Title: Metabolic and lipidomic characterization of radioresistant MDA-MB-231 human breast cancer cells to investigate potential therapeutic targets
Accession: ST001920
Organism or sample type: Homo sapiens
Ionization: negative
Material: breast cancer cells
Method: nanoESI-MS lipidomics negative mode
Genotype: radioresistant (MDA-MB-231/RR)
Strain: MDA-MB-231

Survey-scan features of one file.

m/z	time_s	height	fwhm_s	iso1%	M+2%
584.9	49	1.5e4	7	-	-
586.4	49	1.1e4	22	-	-
584.3	49	8.7e3	3	-	-
787.9	49	9.0e3	2	-	-
789.4	49	7.6e3	12	-	-
584.5	49	1.3e4	6	-	-
594.0	49	1.2e4	3	-	-
789.6	49	7.0e3	1	-	-
596.2	49	8.2e3	8	-	-
608.3	49	7.3e3	3	-	-
535.1	50	8.9e3	6	-	-
748.6	50	8.3e3	3	-	-
596.4	50	7.3e3	1	-	-
788.0	50	1.2e4	1	-	-
747.5	50	9.7e3	5	-	-
786.4	50	1.4e4	7	-	-
536.1	50	7.0e3	10	-	-
760.3	51	9.0e3	5	-	-
583.8	51	7.0e3	7	-	-
537.0	51	1.3e4	5	-	-
761.4	51	7.0e3	10	-	-
537.0	51	1.3e4	8	-	-
582.8	51	7.0e3	18	-	-
885.7	52	1.2e4	5	-	-
587.1	52	9.4e3	4	-	-
807.3	52	8.0e3	8	-	-
788.4	52	1.5e4	3	-	-
584.1	52	8.1e3	2	-	-
558.9	52	7.3e3	5	-	-
565.0	52	1.3e4	13	-	-
562.1	52	1.1e4	8	-	-
562.0	52	7.6e3	9	-	-
759.9	53	9.8e3	6	-	-
586.2	53	7.8e3	9	-	-
616.1	53	7.6e3	10	-	-
563.9	53	1.2e4	4	-	-
787.6	53	8.4e3	5	-	-
535.0	53	8.2e3	6	-	-
595.1	53	7.0e3	7	-	-
568.1	53	7.2e3	8	-	-
608.7	53	8.0e3	15	-	-
578.0	54	7.5e3	5	-	-
585.4	54	1.1e4	2	-	-
885.7	54	1.1e4	1	-	-
596.1	54	7.5e3	6	-	-
786.1	54	1.5e4	20	-	-
566.2	54	8.8e3	2	-	-
760.6	54	8.3e3	12	-	-
563.2	54	1.6e4	1	-	-
595.2	54	7.3e3	7	-	-
788.4	54	1.2e4	2	-	-
759.9	54	9.4e3	7	-	-
886.6	54	7.6e3	4	-	-
584.9	55	1.5e4	9	-	-
585.2	55	1.3e4	3	-	-
608.9	55	7.2e3	3	-	-
584.3	55	8.8e3	1	-	-
558.8	55	7.4e3	8	-	-
563.0	55	1.9e4	8	-	-
566.0	55	9.9e3	10	-	-
747.6	55	9.1e3	3	-	-
761.4	55	7.8e3	3	57	-
594.3	55	1.3e4	1	-	-
807.9	55	7.9e3	11	-	-
887.5	55	7.0e3	4	-	-
786.0	55	1.4e4	7	-	-
885.5	55	1.2e4	13	-	-
611.9	55	7.6e3	6	-	-
594.2	56	1.4e4	11	-	-
761.1	56	7.1e3	10	-	-
536.4	56	8.1e3	7	-	-
807.3	56	7.1e3	6	-	-
584.2	56	9.9e3	1	-	-
785.4	56	9.6e3	3	-	-
747.7	56	7.7e3	1	77	-
565.0	56	1.3e4	12	-	-
586.9	56	9.0e3	4	50	-
584.5	57	1.2e4	2	-	-
535.1	57	8.7e3	6	-	-
608.8	57	7.3e3	10	-	-
537.0	57	1.3e4	5	-	-
760.3	57	9.7e3	9	-	-
563.8	57	1.0e4	3	-	-
562.5	57	1.3e4	5	-	-
616.0	57	7.9e3	10	-	-
887.6	57	7.0e3	9	-	-
596.3	57	8.2e3	8	-	-
608.3	57	8.1e3	9	-	-
586.1	57	1.0e4	5	-	-
789.5	58	7.3e3	3	-	-
578.0	58	7.2e3	16	-	-
612.2	58	7.0e3	4	-	-
563.1	58	1.7e4	5	-	-
583.9	58	8.8e3	7	-	-
610.2	58	8.1e3	8	-	-
885.6	58	1.3e4	9	-	-
760.3	58	9.2e3	10	-	-
785.3	58	7.1e3	3	-	-
788.7	59	1.3e4	1	-	-
760.7	59	7.0e3	1	-	-
596.2	59	7.0e3	4	-	-
786.5	59	1.5e4	6	-	-
748.5	59	7.3e3	17	-	-
747.5	59	8.9e3	12	-	-
562.3	59	7.1e3	1	-	-
584.7	59	1.5e4	15	-	-
786.6	59	1.1e4	7	76	-
568.2	59	8.4e3	11	41	-
718.6	59	7.0e3	5	-	-
788.4	59	1.6e4	8	-	-
564.1	59	1.3e4	14	-	-
562.8	60	1.4e4	3	-	-
535.2	60	1.0e4	8	-	-
584.2	60	1.0e4	8	-	-
610.2	60	7.4e3	7	-	-
585.8	60	1.1e4	13	-	-
885.7	60	1.0e4	1	-	-
566.3	60	8.6e3	3	-	-
789.4	60	7.8e3	9	-	-
563.1	60	1.7e4	7	-	-
584.8	60	1.4e4	3	-	-
747.7	61	9.5e3	5	-	-
610.1	61	7.2e3	9	-	-
537.3	61	1.2e4	1	46	-
585.5	61	7.4e3	3	-	-
566.1	61	9.2e3	7	-	-
563.7	61	9.0e3	3	-	-
594.4	61	9.6e3	1	-	-
562.5	62	1.2e4	2	-	-
537.1	62	1.3e4	5	-	-
807.8	62	7.6e3	12	-	-
560.9	62	7.5e3	14	-	-
535.0	62	9.5e3	8	-	-
562.1	62	7.9e3	11	-	-
565.1	62	1.5e4	9	-	-
885.6	62	9.7e3	2	-	-
594.2	63	1.3e4	6	-	-
584.2	63	1.2e4	11	-	-
586.9	63	9.0e3	11	-	-
536.7	63	1.0e4	2	52	-
787.2	63	8.8e3	10	-	-
563.0	63	1.8e4	9	-	-
596.1	63	8.4e3	9	-	-
788.5	63	1.4e4	3	52	-
559.0	63	7.6e3	11	-	-
585.2	63	1.5e4	2	-	-
785.9	63	1.3e4	12	-	-
616.0	63	7.0e3	10	-	-
535.3	64	8.1e3	1	-	-
582.9	64	7.5e3	5	-	-
807.6	64	7.2e3	11	-	-
785.7	64	1.3e4	4	-	-
564.2	64	1.3e4	16	-	-
594.2	64	1.0e4	1	52	-
760.1	64	8.7e3	13	-	-
566.1	64	8.8e3	3	-	-
594.1	64	1.3e4	5	-	-
539.0	64	7.1e3	7	-	-
566.1	64	9.7e3	6	-	-
586.2	64	8.4e3	9	-	-
611.1	64	7.3e3	11	-	-
885.6	65	9.6e3	3	-	-
563.6	65	9.1e3	1	-	-
585.8	65	8.2e3	12	-	-
587.0	65	9.7e3	7	46	-
585.4	66	1.2e4	1	-	-
785.4	66	7.1e3	2	-	-
562.6	66	1.4e4	1	-	-
536.4	66	8.7e3	2	-	-
787.7	66	8.3e3	7	-	-
561.3	66	7.2e3	22	-	-
566.3	66	8.5e3	1	-	-
534.9	66	8.7e3	9	-	-
578.3	66	8.4e3	3	-	-
536.1	66	7.8e3	8	-	-
594.3	67	9.7e3	2	-	-
787.0	67	9.7e3	19	-	-
561.2	67	7.0e3	6	-	-
584.9	67	1.5e4	4	49	-
807.8	67	7.8e3	1	-	-
563.7	68	7.8e3	2	-	-
535.9	68	7.7e3	6	-	-
786.3	68	1.2e4	6	-	-
585.9	68	8.6e3	8	-	-
587.1	68	8.3e3	1	-	-
536.7	68	9.8e3	1	-	-
885.6	68	9.3e3	2	-	-
747.6	68	8.5e3	5	-	-
558.9	68	8.1e3	3	-	-
586.7	69	9.2e3	4	-	-
566.1	69	8.3e3	5	-	-
586.4	69	9.0e3	34	-	-
562.0	69	8.5e3	11	-	-
565.0	69	1.3e4	11	-	-
592.1	69	7.5e3	2	50	-
788.4	69	1.2e4	10	-	-
563.0	70	1.9e4	5	-	-
535.3	70	8.6e3	2	-	-
610.1	70	7.5e3	9	-	-
562.3	70	9.5e3	5	-	-
885.6	70	1.1e4	6	-	-
747.6	70	8.7e3	4	-	-
787.8	70	8.2e3	10	-	-
785.9	71	1.3e4	10	-	-
578.0	71	7.4e3	7	-	-
565.3	71	1.2e4	1	-	-
807.8	71	7.1e3	27	-	-
760.4	71	8.6e3	12	-	-
786.4	71	1.2e4	3	-	-
535.1	71	9.5e3	12	-	-
586.4	71	7.2e3	1	-	-
565.1	72	1.4e4	5	-	-
563.8	72	1.2e4	6	-	-
608.5	72	7.1e3	19	-	-
594.4	72	1.1e4	1	-	-
536.5	72	1.0e4	6	-	-
535.1	72	9.4e3	10	-	-
564.4	72	1.1e4	3	-	-
789.3	72	7.8e3	7	-	-
566.2	73	9.6e3	5	-	-
583.1	73	7.0e3	13	-	-
537.3	73	1.2e4	2	-	-
885.6	73	8.5e3	4	-	-
562.8	74	1.7e4	2	-	-
564.9	74	1.3e4	7	-	-
608.5	74	7.2e3	15	-	-
788.4	74	1.4e4	12	41	-
562.0	74	8.5e3	12	-	-
785.9	74	1.3e4	10	-	-
585.1	74	1.4e4	1	-	-
596.2	74	7.4e3	12	-	-
585.0	75	1.5e4	13	54	-
537.0	75	1.4e4	28	-	-
583.8	75	8.0e3	6	-	-
747.6	75	7.9e3	2	-	-
566.4	75	7.2e3	1	-	-
578.1	75	7.7e3	8	-	-
564.2	75	1.3e4	11	-	-
536.7	75	1.2e4	2	-	-
594.1	76	1.3e4	11	-	-
885.6	76	9.4e3	4	-	-
759.9	76	7.3e3	7	-	-
563.0	76	2.0e4	15	-	-
561.2	76	7.2e3	1	-	-
760.6	76	8.0e3	3	-	-
563.9	76	1.2e4	3	-	-
564.9	76	1.4e4	6	-	-
788.3	76	1.2e4	5	-	-
559.0	76	8.4e3	10	-	-
585.8	76	8.2e3	7	-	-
535.1	77	9.3e3	10	-	-
760.1	77	8.1e3	15	64	-
596.2	77	7.5e3	8	-	-
593.8	77	9.3e3	1	-	-
586.7	77	9.3e3	4	-	-
586.0	77	9.2e3	10	-	-
568.1	77	7.0e3	7	57	-
562.6	77	1.3e4	1	-	-
564.8	77	1.4e4	9	-	-
583.9	77	7.1e3	4	-	-
587.0	77	9.6e3	12	-	-
587.1	78	7.9e3	1	-	-
560.9	78	7.6e3	3	-	-
788.6	78	1.1e4	1	-	-
610.5	78	7.0e3	26	-	-
747.5	78	9.0e3	5	-	-
566.1	78	9.3e3	7	-	-
789.4	78	7.4e3	6	-	-
760.4	79	7.5e3	2	-	-
612.2	79	7.0e3	18	-	-
584.9	79	1.5e4	11	-	-
788.5	79	1.1e4	2	-	-
608.4	79	7.1e3	19	-	-
536.0	79	7.1e3	19	-	-
787.3	79	8.3e3	4	-	-
536.7	80	1.0e4	3	-	-
563.8	80	9.3e3	1	-	-
562.7	80	1.4e4	3	-	-
564.1	80	1.2e4	11	-	-
786.3	80	1.2e4	11	-	-
585.2	80	1.3e4	3	-	-
562.3	80	9.9e3	4	-	-
539.1	80	8.7e3	10	-	-
584.4	80	1.4e4	2	-	-
594.1	80	1.3e4	7	45	-
789.1	80	7.3e3	8	-	-
561.3	80	7.2e3	3	-	-
563.2	81	1.6e4	2	-	-
760.4	81	7.6e3	5	-	-
788.1	81	1.3e4	7	-	-
587.0	81	1.0e4	4	-	-
787.8	81	8.0e3	1	-	-
565.1	81	1.4e4	8	-	-
788.4	81	1.3e4	8	-	-
785.3	82	8.3e3	3	-	-
747.6	82	8.3e3	6	60	-
885.7	82	8.7e3	3	-	-
562.3	82	8.2e3	2	-	-
566.0	82	1.1e4	18	-	-
568.2	82	7.8e3	6	-	-
596.2	82	7.1e3	6	39	-
808.0	82	7.0e3	14	-	-
584.6	82	1.3e4	3	-	-
747.6	82	8.1e3	5	67	-
578.1	83	7.0e3	12	-	-
562.2	83	1.1e4	11	-	-
584.9	83	1.6e4	14	-	-
563.8	83	9.8e3	1	-	-
610.4	83	7.6e3	13	-	-
537.1	83	1.5e4	10	-	-
786.2	83	1.2e4	1	-	-
534.8	84	8.2e3	4	-	-
558.8	84	7.2e3	7	-	-
586.8	84	9.5e3	9	-	-
586.6	84	9.3e3	4	-	-
561.9	84	8.3e3	15	-	-
788.6	84	1.1e4	1	-	-
564.9	85	1.4e4	9	-	-
584.0	85	8.5e3	6	-	-
535.0	85	1.0e4	4	-	-
616.0	85	8.3e3	17	-	-
594.1	86	1.0e4	3	-	-
786.3	86	1.2e4	5	-	-
586.1	86	8.9e3	11	-	-
610.3	86	7.6e3	12	-	-
585.2	86	1.3e4	2	-	-
785.5	87	9.6e3	4	-	-
609.3	87	7.4e3	6	-	-
786.1	87	1.3e4	8	-	-
537.5	87	8.7e3	1	-	-
807.7	87	7.0e3	10	-	-
596.3	87	7.6e3	5	-	-
760.3	87	9.3e3	7	-	-
578.1	87	7.8e3	2	-	-
616.0	87	7.3e3	5	-	-
786.9	87	8.6e3	8	-	-
584.7	88	1.4e4	4	-	-
760.3	88	8.1e3	1	-	-
788.6	88	1.2e4	3	-	-
747.6	88	9.1e3	4	-	-
759.9	88	7.8e3	2	-	-
564.0	88	1.3e4	6	-	-
594.1	88	1.2e4	5	-	-
612.1	88	7.3e3	10	-	-
564.3	88	1.4e4	5	-	-
565.1	88	1.4e4	3	-	-
788.4	88	1.3e4	11	-	-
785.7	89	1.1e4	1	-	-
885.6	89	1.1e4	13	-	-
759.9	89	8.2e3	2	-	-
562.7	89	1.5e4	5	50	-
563.3	89	1.4e4	2	-	-
585.1	89	1.4e4	1	-	-
594.4	89	9.2e3	1	-	-
760.6	89	7.6e3	1	-	-
785.6	89	1.1e4	6	-	-
586.6	89	8.5e3	8	-	-
787.6	89	7.8e3	9	-	-
536.3	89	7.1e3	3	-	-
568.2	90	7.6e3	3	40	18
786.9	90	1.1e4	9	-	-
565.0	90	1.3e4	5	-	-
594.3	90	1.1e4	1	-	-
759.9	90	8.1e3	4	-	-
585.7	90	7.6e3	2	-	-
885.5	90	1.0e4	7	-	-
760.3	90	9.1e3	10	-	-
534.8	90	7.7e3	2	-	-
584.3	90	1.3e4	6	-	-
561.2	90	7.4e3	30	-	-
787.2	90	8.5e3	5	-	-
587.3	90	7.7e3	3	-	-
562.1	91	9.1e3	6	-	-
747.6	91	9.1e3	5	-	-
596.1	91	8.8e3	5	-	-
611.9	91	7.1e3	4	-	-
789.4	91	7.5e3	10	-	-
583.8	91	7.4e3	4	-	-
566.1	91	8.7e3	16	-	-
789.3	91	7.3e3	7	-	-
787.9	92	9.7e3	9	-	-
759.9	92	7.0e3	2	-	-
586.8	92	1.0e4	16	-	-
535.1	92	1.0e4	20	-	-
593.8	92	8.3e3	1	-	-
608.6	92	7.5e3	19	-	-
616.0	92	7.4e3	7	-	-
611.0	92	7.1e3	20	-	-
596.1	92	8.0e3	12	-	-
760.1	92	7.2e3	1	-	-
594.1	93	1.2e4	9	-	-
582.9	93	7.1e3	17	-	-
564.5	93	1.0e4	1	-	-
537.1	93	1.4e4	7	-	-
786.2	93	1.2e4	5	-	-
610.3	93	7.7e3	6	-	-
536.7	93	1.1e4	2	-	-
594.4	93	1.1e4	1	-	-
559.0	94	8.5e3	12	-	-
584.8	94	1.5e4	19	-	-
